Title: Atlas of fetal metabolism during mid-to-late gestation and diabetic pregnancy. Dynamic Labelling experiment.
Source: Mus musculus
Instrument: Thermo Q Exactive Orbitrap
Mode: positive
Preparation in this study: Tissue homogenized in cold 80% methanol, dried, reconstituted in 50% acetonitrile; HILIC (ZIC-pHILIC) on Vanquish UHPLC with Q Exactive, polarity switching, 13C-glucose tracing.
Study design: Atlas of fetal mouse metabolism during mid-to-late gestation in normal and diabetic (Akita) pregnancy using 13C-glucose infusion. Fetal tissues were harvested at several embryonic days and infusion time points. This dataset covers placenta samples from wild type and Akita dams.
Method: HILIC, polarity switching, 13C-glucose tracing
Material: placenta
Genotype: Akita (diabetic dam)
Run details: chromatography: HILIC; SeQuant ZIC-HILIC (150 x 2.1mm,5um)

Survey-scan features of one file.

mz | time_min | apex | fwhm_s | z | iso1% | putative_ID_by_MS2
152.048 | 7.81 | 6.8e5 | 17 | - | - |
168.043 | 7.81 | 4.5e5 | 13 | - | - |
560.076 | 7.81 | 1.6e5 | 24 | 1 | 18 |
198.084 | 7.81 | 1.0e5 | 17 | 1 | 11 |
489.113 | 7.87 | 9.9e5 | 20 | 1 | 15 | Citicoline, C14H26N4O11P2 [M+H]+
146.027 | 7.87 | 2.7e5 | 14 | - | - |
511.094 | 7.87 | 8.0e4 | 20 | 1 | 18 |
118.061 | 7.93 | 5.6e6 | 14 | 1 | 4 |
325.042 | 7.93 | 4.3e5 | 20 | 1 | 10 |
97.029 | 7.93 | 1.9e5 | 20 | - | - |
98.984 | 7.93 | 1.0e5 | 31 | - | - |
347.024 | 7.93 | 9.6e4 | 20 | 1 | 11 |
128.953 | 7.93 | 8.8e4 | 24 | - | - |
329.148 | 7.93 | 8.6e4 | 14 | - | - |
212.043 | 7.98 | 4.2e5 | 20 | 1 | 5 |
218.149 | 7.98 | 1.4e5 | 17 | 1 | 10 |
457.167 | 7.98 | 7.8e4 | 17 | 1 | 16 |
608.086 | 8.05 | 5.3e5 | 17 | 1 | 22 |
204.086 | 8.05 | 5.1e5 | 20 | 1 | 9 |
138.055 | 8.05 | 1.8e5 | 20 | 1 | 8 | C7H8NO2+
186.076 | 8.05 | 1.4e5 | 20 | 1 | 8 |
630.068 | 8.05 | 1.3e5 | 17 | 1 | 24 |
568.182 | 8.05 | 7.6e4 | 24 | 1 | 25 |
118.086 | 8.10 | 7.7e5 | 34 | - | - |
381.078 | 8.10 | 2.2e5 | 20 | 1 | 14 |
615.152 | 8.10 | 8.5e4 | 20 | 1 | 23 |
365.104 | 8.15 | 2.3e5 | 23 | 1 | 14 |
360.149 | 8.15 | 1.2e5 | 27 | 1 | 14 |
179.982 | 8.15 | 1.0e5 | 20 | - | - |
399.143 | 8.21 | 1.6e6 | 16 | 1 | 16 | S-adenosyl-L-methionine, C15H22N6O5S [M+H]+
250.092 | 8.21 | 1.3e5 | 16 | 1 | 8 |
142.026 | 8.27 | 3.7e6 | 20 | 1 | 2 |
428.035 | 8.27 | 6.7e5 | 20 | 1 | 11 |
164.008 | 8.27 | 5.8e5 | 23 | 1 | 2 |
283.044 | 8.27 | 4.0e5 | 16 | - | - |
120.966 | 8.27 | 2.2e5 | 23 | - | - |
305.026 | 8.27 | 2.0e5 | 20 | 1 | 4 |
353.113 | 8.27 | 8.2e4 | 17 | - | - |
185.990 | 8.32 | 1.4e5 | 30 | - | - |
335.072 | 8.32 | 8.4e4 | 20 | - | - |
137.045 | 8.37 | 1.4e5 | 20 | 1 | 6 | C5H5N4O+
112.051 | 8.43 | 1.5e5 | 27 | 1 | 4 |
276.154 | 8.48 | 3.8e5 | 20 | 1 | 10 | C11H21N3O5 [M+H]+
293.097 | 8.48 | 9.0e4 | 20 | 1 | 10 |
324.058 | 8.54 | 1.9e5 | 30 | 1 | 9 |
142.948 | 8.54 | 1.7e5 | 41 | - | - |
338.075 | 8.54 | 9.7e4 | 13 | - | - |
100.112 | 8.54 | 8.3e4 | 117 | - | - |
357.121 | 8.65 | 1.2e5 | 24 | 1 | 16 |
118.086 | 8.71 | 1.5e6 | 13 | 1 | 6 |
162.112 | 8.71 | 1.4e6 | 13 | 1 | 8 |
132.076 | 8.71 | 3.1e5 | 13 | - | - |
258.109 | 8.71 | 1.8e5 | 13 | - | - |
484.114 | 8.77 | 3.0e5 | 17 | 1 | 17 |
164.930 | 8.77 | 9.8e4 | 75 | - | - |
506.096 | 8.77 | 8.4e4 | 17 | 1 | 20 |
219.004 | 8.77 | 8.4e4 | 20 | 1 | 22 |
232.140 | 8.77 | 7.7e4 | 17 | - | - |
203.052 | 8.82 | 9.6e5 | 17 | 1 | 7 |
243.025 | 8.82 | 1.3e5 | 24 | 1 | 10 |
291.129 | 8.88 | 2.1e5 | 17 | 1 | 18 |
522.201 | 8.88 | 1.0e5 | 27 | 1 | 20 |
325.111 | 8.88 | 8.1e4 | 27 | 1 | 14 |
527.156 | 8.93 | 1.6e5 | 27 | 1 | 19 |
258.109 | 8.93 | 9.0e4 | 14 | - | - |
405.008 | 8.99 | 4.3e5 | 21 | 1 | 10 | C9H15N2O12P2+
584.086 | 8.99 | 9.1e4 | 21 | 1 | 21 |
427.093 | 9.05 | 3.3e5 | 17 | 1 | 14 |
449.075 | 9.05 | 7.7e4 | 17 | - | - |
364.064 | 9.16 | 8.0e5 | 17 | 1 | 10 |
152.056 | 9.16 | 2.5e5 | 17 | 1 | 6 |
386.045 | 9.16 | 1.7e5 | 17 | 1 | 11 |
261.036 | 9.16 | 1.1e5 | 17 | 1 | 7 |
283.018 | 9.23 | 7.6e4 | 21 | 1 | 11 |
88.076 | 9.28 | 8.8e4 | 105 | - | - |
309.164 | 9.34 | 4.4e5 | 17 | 1 | 15 | C12H25N2O7+
508.001 | 9.34 | 3.0e5 | 17 | 1 | 11 |
291.154 | 9.34 | 1.6e5 | 17 | 1 | 15 | C12H23N2O6+
315.184 | 9.34 | 9.3e4 | 17 | 1 | 8 |
337.170 | 9.40 | 5.9e5 | 14 | 1 | 16 |
343.190 | 9.40 | 1.3e5 | 14 | - | - |
128.953 | 9.45 | 1.9e5 | 52 | - | - |
250.050 | 9.52 | 3.0e5 | 123 | 1 | 7 | C7H17KNO4S+
689.208 | 9.52 | 1.2e5 | 25 | 1 | 28 |
684.252 | 9.52 | 8.6e4 | 25 | 1 | 27 |
710.074 | 9.57 | 1.2e5 | 18 | - | - |
709.931 | 9.57 | 1.2e5 | 21 | - | - |
709.788 | 9.57 | 9.6e4 | 21 | 1 | 10 |
710.218 | 9.57 | 8.6e4 | 21 | - | - |
187.000 | 9.74 | 1.0e5 | 20 | - | - |
114.091 | 9.80 | 1.5e5 | 51 | - | - |
205.154 | 9.80 | 9.2e4 | 16 | 1 | 11 |
212.094 | 9.85 | 9.8e6 | 20 | 1 | 8 | C7H18NO4S+
613.157 | 9.85 | 5.7e6 | 13 | 1 | 26 |
307.082 | 9.85 | 2.4e6 | 13 | 2 | 25 |
635.139 | 9.85 | 9.7e5 | 13 | 1 | 24 |
234.076 | 9.85 | 8.6e5 | 133 | 1 | 7 |
171.112 | 9.85 | 6.2e5 | 24 | 1 | 9 | C8H15N2O2+
242.641 | 9.85 | 5.0e5 | 13 | 2 | 23 |
104.071 | 9.85 | 1.7e5 | 170 | - | - | C4H10NO2+
308.080 | 9.85 | 1.7e5 | 13 | 2 | 21 |
79.022 | 9.85 | 1.3e5 | 337 | - | - |
657.120 | 9.85 | 1.2e5 | 16 | 1 | 28 |
88.076 | 9.85 | 9.7e4 | 44 | - | - |
484.115 | 9.85 | 8.3e4 | 13 | - | - |
164.920 | 9.96 | 1.5e5 | 23 | - | - |
142.938 | 9.96 | 8.4e4 | 23 | - | - |
175.144 | 10.02 | 4.2e5 | 17 | 1 | 8 | C8H19N2O2+
128.953 | 10.19 | 2.7e5 | 31 | - | - |
118.086 | 10.31 | 5.8e5 | 41 | - | - |
444.030 | 10.37 | 2.8e5 | 17 | 1 | 11 |
606.082 | 10.37 | 1.8e5 | 17 | 1 | 24 |
215.015 | 10.65 | 5.7e5 | 14 | 1 | 16 |
236.997 | 10.65 | 1.9e5 | 14 | 1 | 17 |
162.112 | 10.71 | 2.7e5 | 31 | - | - | C7H16NO3+
126.102 | 10.77 | 7.5e4 | 24 | 1 | 6 |
322.991 | 10.82 | 1.9e5 | 17 | 1 | 11 | C6H13O11P2+
203.150 | 11.05 | 8.0e5 | 17 | 1 | 8 | C8H19N4O2+
88.076 | 11.11 | 9.2e4 | 141 | - | - |
191.138 | 11.34 | 2.1e5 | 21 | 1 | 7 |
116.070 | 11.40 | 3.1e5 | 31 | 1 | 7 |
133.097 | 11.40 | 2.4e5 | 27 | 1 | 8 | C5H13N2O2+
115.086 | 11.40 | 7.7e4 | 27 | 1 | 7 |
298.186 | 11.51 | 1.1e5 | 20 | 1 | 13 |
118.086 | 11.57 | 3.1e6 | 21 | 1 | 6 |
162.112 | 11.57 | 2.8e6 | 21 | 1 | 7 | C7H16NO3+
132.076 | 11.57 | 5.2e5 | 21 | 1 | 5 |
160.133 | 11.57 | 3.6e5 | 21 | 1 | 7 |
258.109 | 11.57 | 1.2e5 | 17 | 1 | 6 |
204.122 | 11.57 | 1.2e5 | 21 | 1 | 10 |
144.927 | 11.68 | 8.3e4 | 130 | - | - |
131.118 | 11.74 | 7.6e4 | 24 | 1 | 9 |
189.159 | 11.80 | 1.5e6 | 17 | 1 | 9 |
114.091 | 11.80 | 1.8e5 | 68 | - | - |
128.953 | 12.13 | 3.2e5 | 147 | 1 | 1 |
325.159 | 12.19 | 8.8e4 | 27 | 1 | 13 |
144.101 | 12.19 | 7.5e4 | 24 | 1 | 7 |
189.134 | 12.25 | 1.3e5 | 20 | 1 | 7 | Targinine, C7H16N4O2 [M+H]+
161.128 | 12.30 | 9.0e5 | 21 | 1 | 7 | N-Methyllysine, C7H16N2O2 [M+H]+
322.075 | 12.65 | 2.0e5 | 14 | 1 | 13 | C11H16NO10+
344.057 | 12.65 | 1.8e5 | 14 | 1 | 13 | C11H15NNaO10+
88.076 | 12.71 | 9.0e4 | 20 | - | - |
84.081 | 12.82 | 1.5e5 | 10 | - | - |
147.112 | 12.98 | 6.9e6 | 20 | 1 | 0 |
130.086 | 12.98 | 4.1e6 | 20 | 1 | 6 | C6H12NO2+
169.094 | 12.98 | 9.1e5 | 20 | 1 | 6 |
191.076 | 12.98 | 5.8e5 | 20 | 1 | 6 |
148.116 | 12.98 | 4.8e5 | 20 | 1 | 2 |
84.081 | 12.98 | 4.7e5 | 16 | 1 | 6 |
131.089 | 12.98 | 2.8e5 | 23 | 1 | 2 |
358.199 | 12.98 | 2.7e5 | 20 | 1 | 13 |
129.102 | 12.98 | 1.9e5 | 16 | - | - |
359.163 | 12.98 | 1.3e5 | 16 | 1 | 12 |
231.068 | 12.98 | 9.9e4 | 30 | 1 | 6 |
114.091 | 13.15 | 1.5e5 | 43 | - | - |
143.039 | 13.20 | 8.2e4 | 67 | - | - |
88.076 | 13.26 | 9.6e4 | 30 | - | - |
282.278 | 13.42 | 3.4e5 | 13 | 1 | 18 |
116.070 | 13.42 | 9.5e4 | 13 | - | - |
104.107 | 13.48 | 7.9e5 | 10 | - | - |
175.118 | 13.59 | 1.2e7 | 23 | 1 | 7 | Arginine, C6H14N4O2 [M+H]+
176.116 | 13.59 | 1.7e5 | 26 | 1 | 6 |
158.092 | 13.59 | 1.6e5 | 26 | 1 | 7 | C6H12N3O2+
114.091 | 13.59 | 1.4e5 | 23 | - | - |
197.100 | 13.59 | 1.1e5 | 20 | 1 | 7 | C6H14N4NaO2+
143.039 | 13.59 | 9.4e4 | 30 | - | - |
130.097 | 13.59 | 8.3e4 | 26 | 1 | 7 |
104.107 | 13.81 | 1.1e7 | 27 | 1 | 0 |
105.110 | 13.81 | 5.7e5 | 23 | 1 | 2 |
128.953 | 13.81 | 3.2e5 | 54 | 1 | 2 |
88.076 | 13.97 | 9.4e4 | 30 | - | - |
88.076 | 14.36 | 9.6e4 | 20 | - | - |
246.180 | 14.42 | 5.6e5 | 24 | 1 | 12 | C11H24N3O3+
143.039 | 14.48 | 1.3e5 | 47 | - | - |
189.134 | 14.53 | 2.2e6 | 23 | 1 | 8 | Homoarginine, C7H16N4O2 [M+H]+
251.159 | 14.53 | 7.6e5 | 27 | 1 | 14 | C10H23N2O5+
257.179 | 14.53 | 1.6e5 | 27 | 1 | 5 |
128.953 | 14.59 | 2.6e5 | 17 | - | - |
118.086 | 14.59 | 2.5e5 | 47 | - | - |
233.149 | 14.59 | 9.1e4 | 27 | 1 | 16 |
114.091 | 14.64 | 1.5e5 | 94 | - | - |
128.953 | 14.87 | 2.2e5 | 134 | - | - |
118.086 | 14.87 | 2.0e5 | 54 | - | - |
114.091 | 15.59 | 1.2e5 | 20 | - | - |
118.086 | 15.76 | 2.5e5 | 40 | - | - |
88.076 | 15.82 | 9.0e4 | 40 | - | - |
160.075 | 15.98 | 2.0e5 | 66 | 1 | 10 |
114.091 | 16.15 | 1.3e5 | 27 | - | - |
88.076 | 16.20 | 9.3e4 | 20 | - | - |
114.091 | 16.37 | 1.2e5 | 13 | - | - |
118.086 | 16.70 | 2.7e5 | 33 | - | - |
128.953 | 17.15 | 1.3e5 | 23 | - | - |
88.076 | 17.15 | 9.4e4 | 30 | - | - | C4H10NO+
114.091 | 17.42 | 1.3e5 | 70 | - | - |
88.076 | 17.42 | 9.5e4 | 20 | - | - | C4H10NO+
118.086 | 17.70 | 3.1e5 | 73 | - | - |
114.091 | 17.70 | 1.2e5 | 40 | - | - |
128.953 | 17.81 | 1.2e5 | 36 | - | - |
88.076 | 18.08 | 9.5e4 | 13 | - | - |
128.953 | 18.19 | 1.3e5 | 27 | - | - |
